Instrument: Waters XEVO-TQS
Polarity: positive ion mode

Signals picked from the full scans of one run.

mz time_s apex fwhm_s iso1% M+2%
194.363 222 1.3e8 5 - -
193.659 222 1.3e8 5 - -
193.723 222 1.3e8 5 - -
193.787 222 1.3e8 5 - -
193.851 222 1.3e8 5 - -
193.915 222 1.3e8 7 - -
193.979 222 1.3e8 6 - -
194.043 222 1.3e8 6 - -
194.107 222 1.3e8 7 - -
194.171 222 1.3e8 6 - -
194.299 222 1.3e8 5 - -
193.595 222 1.3e8 5 - -
714.854 223 1.3e8 48 - -
714.918 223 1.3e8 49 - -
714.982 223 1.3e8 48 - -
715.046 223 1.3e8 48 - -
715.110 223 1.3e8 47 - -
714.726 223 1.3e8 46 - -
714.790 224 1.3e8 48 - -
715.174 224 1.3e8 46 - -
715.238 224 1.3e8 44 - -
714.662 224 1.3e8 46 - -
201.982 225 1.3e8 6 - -
202.046 225 1.3e8 6 - -
202.110 225 1.3e8 6 - -
202.238 225 1.3e8 6 - -
202.302 225 1.3e8 6 - -
714.534 225 1.3e8 43 - -
714.598 225 1.3e8 46 - -
202.174 225 1.3e8 6 - -
201.918 225 1.3e8 6 - -
202.366 225 1.3e8 6 - -
201.854 225 1.3e8 6 - -
202.430 225 1.2e8 6 - -
201.790 225 1.2e8 6 - -
201.726 225 1.0e8 6 - -
202.494 225 9.1e7 5 - -
201.662 225 8.6e7 5 - -
715.494 226 1.3e8 36 - -
715.878 226 1.3e8 34 - -
715.302 226 1.3e8 42 - -
715.750 226 1.3e8 36 - -
715.366 226 1.3e8 40 - -
715.430 226 1.3e8 39 - -
715.622 226 1.3e8 35 - -
715.558 226 1.3e8 34 - -
715.814 226 1.3e8 36 - -
715.942 226 1.3e8 34 - -
716.006 226 1.3e8 35 - -
715.686 226 1.3e8 35 - -
716.070 226 1.3e8 34 - -
716.134 226 1.3e8 18 - -
714.406 226 9.7e7 34 - -
716.326 226 9.3e7 17 - -
716.454 226 6.5e7 16 - -
716.518 226 5.4e7 17 - -
716.646 226 4.8e7 11 - -
714.342 226 4.8e7 25 - -
716.710 226 4.5e7 17 - -
716.966 226 4.1e7 8 - -
716.902 226 4.0e7 7 - -
714.470 227 1.3e8 39 - -
716.198 227 1.3e8 15 - -
716.262 227 1.1e8 18 - -
716.390 227 7.8e7 17 - -
716.582 227 4.8e7 14 - -
717.158 227 3.7e7 6 - -
716.838 228 4.4e7 9 - -
716.774 228 4.2e7 11 - -
733.608 230 7.2e7 102 - -
733.544 230 7.1e7 317 - -
734.184 230 5.2e7 36 - -
734.248 230 4.5e7 32 - -
734.312 230 4.0e7 7 - -
408.821 231 2.9e7 12 - -
487.749 231 2.7e7 9 - -
409.077 232 3.3e7 12 - -
408.885 232 3.2e7 11 - -
409.141 233 3.3e7 12 - -
686.435 233 2.7e7 10 - -
409.205 234 3.6e7 20 - -
409.013 234 3.3e7 10 - -
832.242 234 3.0e7 11 - -
409.397 234 2.9e7 12 - -
759.467 234 2.8e7 12 - -
760.235 235 2.8e7 10 - -
409.269 237 3.3e7 14 - -
408.949 237 3.1e7 14 - -
408.757 237 2.9e7 9 - -
759.403 239 2.6e7 8 - -
832.690 239 2.5e7 8 - -
714.790 240 1.3e8 48 - -
694.628 241 2.7e7 7 - -
715.046 242 1.3e8 48 - -
714.726 243 1.3e8 46 - -
714.854 243 1.3e8 48 - -
714.982 243 1.3e8 48 - -
714.662 243 1.3e8 46 - -
715.110 243 1.3e8 47 - -
715.174 244 1.3e8 46 - -
798.063 244 6.5e7 16 - -
797.999 244 6.4e7 16 - -
797.807 244 6.1e7 15 - -
797.871 244 6.1e7 15 - -
797.935 244 6.0e7 16 - -
798.127 244 5.9e7 16 - -
798.191 244 5.9e7 15 - -
797.679 244 5.4e7 14 - -
797.743 244 5.4e7 15 - -
798.255 244 4.8e7 13 - -
798.319 244 4.6e7 11 - -
797.615 244 4.4e7 9 - -
798.383 244 3.7e7 9 - -
714.598 245 1.3e8 46 - -
759.275 249 3.6e7 217 - -
831.666 249 3.0e7 193 - -
694.564 250 3.4e7 180 - -
832.178 250 3.3e7 211 - -
738.345 250 3.1e7 13 - -
327.330 251 4.5e7 219 - -
737.449 251 4.1e7 24 - -
759.339 251 3.2e7 207 - -
757.547 252 3.8e7 224 - -
327.394 252 3.1e7 19 - -
737.641 253 4.2e7 42 - -
737.513 253 3.9e7 30 - -
712.486 253 3.8e7 199 - -
831.922 253 3.6e7 223 - -
737.001 255 6.4e7 69 - -
736.937 255 6.3e7 66 - -
737.065 255 6.2e7 67 - -
736.873 255 5.9e7 64 - -
737.193 255 5.8e7 69 - -
736.745 255 5.5e7 65 - -
737.257 255 5.1e7 71 - -
737.321 255 4.8e7 64 - -
692.387 255 4.6e7 215 - -
694.436 255 4.6e7 217 - -
738.025 255 4.5e7 42 - -
737.897 255 4.5e7 47 - -
737.769 255 4.4e7 40 - -
737.833 255 4.4e7 50 - -
737.961 255 4.3e7 47 - -
737.385 255 4.1e7 41 - -
737.705 255 4.1e7 39 - -
738.217 255 4.0e7 26 - -
738.089 255 4.0e7 49 - -
831.986 255 3.8e7 232 - -
831.858 255 3.6e7 212 - -
738.153 256 3.9e7 40 - -
736.553 256 3.8e7 58 - -
831.794 256 3.4e7 213 - -
712.358 257 6.6e7 227 - -
712.422 257 4.8e7 216 - -
327.266 257 4.7e7 351 - -
758.443 257 3.7e7 240 - -
832.050 257 3.7e7 219 - -
760.171 257 3.5e7 220 - -
759.659 257 3.4e7 225 - -
712.550 257 3.0e7 9 - -
736.809 258 6.2e7 70 - -
737.129 258 6.0e7 67 - -
694.372 258 5.6e7 353 - -
736.617 258 4.8e7 66 - -
694.500 258 4.1e7 200 - -
737.577 258 4.1e7 26 - -
326.498 258 3.7e7 224 - -
759.531 258 3.2e7 185 - -
759.595 258 3.2e7 218 - -
694.628 258 3.1e7 16 - -
760.107 259 3.5e7 228 - -
686.371 259 3.0e7 13 - -
535.885 259 3.0e7 176 - -
832.242 259 2.9e7 174 - -
831.730 260 3.2e7 180 - -
832.882 260 3.0e7 177 - -
736.680 261 5.3e7 67 - -
832.114 263 3.5e7 226 - -
760.235 264 3.2e7 183 - -
832.690 264 3.0e7 35 - -
833.074 268 2.9e7 48 - -
536.077 271 2.6e7 10 - -
331.619 272 5.2e7 213 - -
240.330 273 2.5e7 6 - -
694.628 274 2.7e7 8 - -
832.626 275 2.5e7 10 - -
832.946 276 3.1e7 171 - -
832.754 277 2.9e7 155 - -
535.821 277 2.6e7 19 - -
759.467 282 2.7e7 143 - -
212.801 282 2.5e7 11 - -
409.269 283 4.5e7 210 - -
408.757 283 3.7e7 169 - -
686.435 284 2.5e7 15 - -
240.138 289 2.7e7 33 - -
536.141 289 2.7e7 21 - -
694.628 289 2.4e7 7 - -
734.376 293 2.5e7 13 - -
832.626 295 2.5e7 10 - -
408.693 296 2.8e7 51 - -
487.749 297 2.6e7 6 - -
694.692 300 2.6e7 18 - -
104.284 305 1.3e8 26 - -
104.412 305 7.7e7 26 - -
240.330 305 2.7e7 10 - -
104.156 306 1.3e8 26 - -
104.092 306 1.3e8 26 - -
103.644 306 8.3e7 26 - -
104.028 307 1.3e8 26 - -
103.964 307 1.3e8 25 - -
103.836 307 1.2e8 26 - -
103.708 307 9.9e7 25 - -
103.580 307 4.2e7 23 - -
694.628 307 2.4e7 10 - -
104.220 308 1.3e8 26 - -
103.900 308 1.2e8 26 - -
103.772 309 1.1e8 26 - -
104.348 309 1.1e8 25 - -
104.476 309 3.8e7 22 - -
833.010 309 2.7e7 138 - -
535.821 309 2.7e7 99 - -
832.626 309 2.5e7 11 - -
409.525 312 2.6e7 23 - -
833.074 314 2.9e7 113 - -
515.850 317 3.2e7 166 - -
536.013 317 2.9e7 155 - -
536.205 319 2.8e7 91 - -
240.202 319 2.6e7 22 - -
240.074 319 2.5e7 15 - -
760.299 321 2.5e7 16 - -
736.680 325 2.5e7 8 - -
694.692 327 2.4e7 10 - -
833.202 328 2.4e7 10 - -
694.628 332 2.7e7 15 - -
240.266 332 2.7e7 16 - -
240.074 333 2.7e7 38 - -
240.330 335 2.7e7 47 - -
734.376 336 2.5e7 31 - -
487.749 339 2.7e7 19 - -
585.237 339 2.4e7 22 - -
734.312 340 3.3e7 138 - -
513.801 340 3.0e7 10 - -
715.302 345 2.6e7 50 - -
734.248 347 4.0e7 156 - -
833.970 347 2.5e7 13 - -
832.690 347 2.5e7 95 - -
694.692 347 2.5e7 42 - -
535.757 348 2.6e7 97 - -
833.842 349 2.4e7 15 - -
833.138 351 2.6e7 37 - -
409.077 352 4.9e7 192 - -
536.141 357 2.9e7 129 - -
459.775 360 3.1e7 162 - -
327.394 360 2.6e7 72 - -
712.550 361 2.6e7 58 - -
240.394 364 2.7e7 58 - -
737.001 365 2.5e7 10 - -
585.173 369 2.6e7 51 - -
832.626 372 2.6e7 94 - -
409.013 373 4.6e7 220 - -
487.749 373 2.7e7 59 - -
734.184 377 4.6e7 170 - -
759.403 377 2.8e7 125 - -
585.109 378 2.5e7 41 - -
585.365 378 2.5e7 13 - -
409.397 379 4.1e7 176 - -
409.205 381 4.7e7 212 - -
536.205 383 2.7e7 55 - -
833.138 383 2.6e7 40 - -
409.141 384 4.6e7 218 - -
408.885 384 4.1e7 184 - -
409.333 385 4.2e7 188 - -
240.330 385 2.6e7 21 - -
513.801 391 2.5e7 27 - -
536.077 392 2.9e7 147 - -
408.949 394 4.3e7 188 - -
409.461 395 3.6e7 161 - -
833.970 397 2.4e7 11 - -
535.693 399 2.4e7 9 - -
408.821 401 4.1e7 176 - -
712.550 403 2.4e7 16 - -
408.693 404 2.9e7 85 - -
327.394 411 2.7e7 18 - -
759.403 411 2.5e7 11 - -
388.336 413 2.4e7 10 - -
760.299 415 2.6e7 21 - -
832.818 417 2.8e7 58 - -
535.821 419 2.7e7 26 - -
686.435 420 2.5e7 11 - -
125.988 424 1.3e8 146 - -
125.860 427 1.3e8 143 - -
125.796 427 1.3e8 142 - -
126.052 428 1.3e8 148 - -
125.988 428 1.3e8 146 - -
125.924 428 1.3e8 145 - -
126.180 429 1.3e8 139 - -
125.732 431 1.3e8 141 - -
126.116 432 1.3e8 142 - -
125.668 432 1.3e8 138 - -
240.394 434 2.9e7 10 - -
125.604 436 1.3e8 133 - -
125.668 436 1.3e8 138 - -
239.689 439 3.1e7 9 - -
686.371 439 3.0e7 176 - -
126.244 440 1.3e8 131 - -
240.330 441 3.5e7 41 - -
125.540 442 1.3e8 120 - -
240.138 442 4.6e7 81 - -
239.754 442 3.7e7 24 - -
239.946 443 4.6e7 62 - -
612.313 443 3.0e7 182 - -
240.010 444 4.8e7 50 - -
239.818 444 4.2e7 34 - -
239.882 445 4.4e7 49 - -
240.202 447 4.7e7 78 - -
240.074 447 4.7e7 69 - -
240.266 447 3.8e7 102 - -
255.886 450 1.3e8 63 - -
255.758 450 1.3e8 63 - -
255.694 451 1.3e8 59 - -
214.850 451 1.3e8 57 - -
214.722 452 1.3e8 57 - -
214.786 452 1.3e8 56 - -
214.978 452 1.3e8 57 - -
215.042 452 1.3e8 57 - -
215.106 452 1.3e8 55 - -
214.914 452 1.3e8 58 - -
256.142 453 1.3e8 59 - -
256.078 453 1.3e8 62 - -
256.014 453 1.3e8 62 - -
255.950 453 1.3e8 63 - -
255.822 453 1.3e8 62 - -
255.630 453 1.3e8 59 - -
255.566 453 1.3e8 57 - -
214.594 457 1.3e8 55 - -
214.658 457 1.3e8 55 - -
215.170 458 1.3e8 51 - -
255.566 458 1.3e8 57 - -
125.476 458 1.3e8 93 - -
331.619 458 6.4e7 16 - -
81.683 458 5.7e7 63 - -
334.756 458 4.3e7 45 - -
759.851 458 3.4e7 8 - -
255.502 459 1.3e8 53 - -
344.870 459 1.2e8 37 - -
344.742 459 1.2e8 37 - -
344.550 459 1.1e8 34 - -
344.486 459 1.0e8 37 - -
344.422 459 9.0e7 37 - -
256.334 459 6.1e7 53 - -
474.626 459 4.8e7 22 - -
474.818 459 4.7e7 26 - -
474.754 459 4.6e7 27 - -
246.155 459 4.4e7 40 - -
345.254 459 3.9e7 14 - -
474.370 459 3.9e7 19 - -
214.530 460 1.3e8 50 - -
344.806 460 1.3e8 35 - -
344.614 460 1.2e8 34 - -
344.998 460 1.1e8 35 - -
345.126 460 9.0e7 34 - -
345.190 460 6.0e7 37 - -
344.294 460 6.0e7 31 - -
81.619 460 5.9e7 69 - -
474.690 460 4.9e7 22 - -
81.235 460 4.9e7 65 - -
394.802 460 4.8e7 33 - -
394.866 460 4.7e7 33 - -
474.562 460 4.6e7 18 - -
474.434 460 4.4e7 21 - -
394.930 460 4.4e7 33 - -
394.610 460 4.4e7 34 - -
394.354 460 3.7e7 13 - -
256.270 461 1.1e8 48 - -
98.074 461 8.0e7 67 - -
97.689 461 7.3e7 62 - -
81.491 461 5.5e7 63 - -
81.171 461 5.5e7 59 - -
81.427 461 5.3e7 66 - -
81.747 461 5.0e7 63 - -
474.946 461 4.3e7 17 - -
167.346 461 4.3e7 30 - -
474.882 461 4.3e7 24 - -
394.994 461 4.0e7 30 - -
475.010 461 4.0e7 5 - -
394.418 461 3.7e7 25 - -
215.170 463 1.3e8 51 - -
214.466 463 1.3e8 48 - -
214.402 463 1.2e8 40 - -
344.678 463 1.2e8 37 - -
344.934 463 1.2e8 38 - -
98.138 463 8.0e7 66 - -
97.881 463 7.7e7 64 - -
97.817 463 7.6e7 69 - -
98.202 463 7.0e7 66 - -
215.298 463 6.8e7 41 - -
97.625 463 6.8e7 64 - -
81.555 463 5.6e7 62 - -
81.363 463 5.3e7 61 - -
97.561 463 5.2e7 77 - -
